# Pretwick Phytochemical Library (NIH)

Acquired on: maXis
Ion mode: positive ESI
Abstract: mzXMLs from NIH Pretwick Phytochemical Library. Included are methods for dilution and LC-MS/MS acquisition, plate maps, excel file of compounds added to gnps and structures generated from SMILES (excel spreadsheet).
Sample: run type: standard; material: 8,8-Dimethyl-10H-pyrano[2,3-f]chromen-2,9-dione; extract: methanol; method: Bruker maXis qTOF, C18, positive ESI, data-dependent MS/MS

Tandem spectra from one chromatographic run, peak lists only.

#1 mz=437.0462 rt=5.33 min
m/z         norm. int.
-----------------------
140.963     557
183.071     544
233.064     1000
251.069     595
257.197     696
276.165     557
300.931     873
302.099     671
353.896     557
392.170     608

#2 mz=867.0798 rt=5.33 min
m/z         norm. int.
-----------------------
256.221     33
260.129     32
293.878     30
373.956     29
384.924     28
437.187     46
453.165     1000
454.170     260
455.164     217
456.155     34

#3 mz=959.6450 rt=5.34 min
m/z         norm. int.
-----------------------
269.110     272
288.072     316
305.374     309
423.843     302
437.188     1000
438.193     287
459.161     265
565.156     353
627.721     279
669.040     294

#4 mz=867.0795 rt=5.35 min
m/z         norm. int.
-----------------------
453.166     1000
454.168     212
455.165     126

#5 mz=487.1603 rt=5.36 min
m/z         norm. int.
-----------------------
122.884     678
195.068     517
202.053     632
215.069     1000
216.076     598
229.048     609
244.071     920
246.106     483
266.030     517
420.021     564

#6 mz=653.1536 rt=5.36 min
m/z         norm. int.
-----------------------
147.133     126
152.113     126
238.070     132
303.122     126
404.399     150
433.656     141
437.189     1000
438.189     477
439.201     203
487.776     156

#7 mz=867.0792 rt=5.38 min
m/z         norm. int.
-----------------------
161.021     40
209.755     47
275.101     43
297.299     37
415.801     54
437.196     64
438.195     40
453.165     1000
454.173     237
455.167     224

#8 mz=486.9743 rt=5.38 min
m/z         norm. int.
-----------------------
152.062     392
159.042     1000
187.076     904
189.016     400
215.069     904
244.062     360
268.884     368
283.885     360
314.875     376
339.165     376

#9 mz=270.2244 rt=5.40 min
m/z         norm. int.
-----------------------
104.108     217
105.048     222
106.073     222
107.081     206
130.928     311
156.980     206
158.191     1000
159.195     256
186.019     183
198.984     194

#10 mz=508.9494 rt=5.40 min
m/z         norm. int.
-----------------------
213.078     418
231.090     427
251.023     455
251.105     400
266.057     1000
266.134     436
284.073     364
335.178     482
420.327     427
507.326     400

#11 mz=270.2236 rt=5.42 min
m/z         norm. int.
-----------------------
97.971      160
111.018     147
114.923     189
129.036     168
150.093     147
155.959     223
158.189     1000
159.192     185
202.025     189
256.094     206

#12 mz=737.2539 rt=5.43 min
m/z         norm. int.
-----------------------
132.988     1000
226.949     811
233.130     679
240.913     736
476.896     679
538.989     793
577.138     773
602.166     660
677.286     679
713.194     793

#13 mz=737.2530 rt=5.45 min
m/z         norm. int.
-----------------------
124.081     1000
141.085     924
213.098     682
273.065     651
293.918     667
331.218     727
400.892     727
439.131     742
537.395     939
550.882     682

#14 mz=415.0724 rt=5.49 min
m/z         norm. int.
-----------------------
97.059      135
103.050     141
119.085     1000
123.076     228
133.065     393
167.070     156
179.073     144
179.894     159
210.030     153
225.084     165

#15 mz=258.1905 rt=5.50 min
m/z         norm. int.
-----------------------
107.967     821
121.038     1000
134.997     875
154.049     821
162.126     679
177.200     661
198.917     875
200.086     536
256.303     643

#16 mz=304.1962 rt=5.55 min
m/z         norm. int.
-----------------------
145.028     229
153.017     413
153.025     853
171.029     449
177.055     275
212.241     1000
213.241     339
235.889     312
240.034     440
245.888     321

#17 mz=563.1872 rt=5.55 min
m/z         norm. int.
-----------------------
218.952     640
255.009     600
273.151     693
352.243     773
370.842     560
391.461     573
431.433     627
445.389     573
466.002     613
563.195     1000

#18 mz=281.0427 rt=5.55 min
m/z         norm. int.
-----------------------
105.075     243
133.065     1000
135.120     300
145.028     343
157.927     357
161.036     300
196.017     257
199.083     143
206.863     350
214.012     336

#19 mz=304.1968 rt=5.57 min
m/z         norm. int.
-----------------------
111.116     139
124.081     178
144.982     139
150.032     181
151.077     172
153.016     197
177.028     120
180.932     184
212.196     126
212.235     1000

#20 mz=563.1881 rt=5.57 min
m/z         norm. int.
-----------------------
220.938     716
255.187     702
259.167     761
265.936     642
273.325     612
288.914     597
299.910     1000
360.841     672
364.891     687
383.793     612

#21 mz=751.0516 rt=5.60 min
m/z         norm. int.
-----------------------
287.107     162
337.100     331
337.170     153
414.046     162
425.882     156
437.189     1000
440.200     159
599.093     149
713.381     162
717.912     146

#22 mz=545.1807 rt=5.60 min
m/z         norm. int.
-----------------------
123.037     725
216.927     863
325.983     921
341.931     667
421.045     667
437.198     980
503.311     1000
503.349     804
504.312     686
515.179     941

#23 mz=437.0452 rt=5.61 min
m/z         norm. int.
-----------------------
105.069     980
133.065     980
139.004     960
154.920     920
169.015     980
201.050     1000
219.061     860
287.061     880
288.072     880
348.124     980

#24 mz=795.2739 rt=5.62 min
m/z         norm. int.
-----------------------
307.087     916
319.224     791
374.942     791
428.845     959
436.965     1000
437.161     771
437.193     791
697.007     834
709.919     750
793.519     959

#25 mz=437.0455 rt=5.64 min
m/z         norm. int.
-----------------------
135.083     560
145.033     680
181.004     560
186.027     1000
200.050     760
206.986     533
317.143     827
323.156     560
350.903     680
353.166     640

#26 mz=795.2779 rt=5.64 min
m/z         norm. int.
-----------------------
132.979     569
151.075     750
302.186     583
323.153     1000
347.048     583
391.138     583
437.179     889
437.213     708
438.190     597
678.297     611

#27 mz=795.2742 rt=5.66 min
m/z         norm. int.
-----------------------
146.995     452
173.188     548
198.121     500
323.150     774
379.873     667
409.785     500
477.167     524
521.097     1000
674.245     500
779.471     488

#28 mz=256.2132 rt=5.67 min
m/z         norm. int.
-----------------------
139.070     870
147.111     870
151.050     674
165.976     565
175.119     1000

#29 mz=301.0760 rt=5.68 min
m/z         norm. int.
-----------------------
105.069     446
112.990     533
117.034     457
120.946     467
153.015     1000
162.979     446
185.027     424
208.067     533
212.244     674
287.141     326

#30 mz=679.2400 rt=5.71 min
m/z         norm. int.
-----------------------
149.020     389
180.779     500
241.912     533
343.114     1000
343.144     411
396.855     478
487.140     444
546.027     411
655.361     433
677.510     478
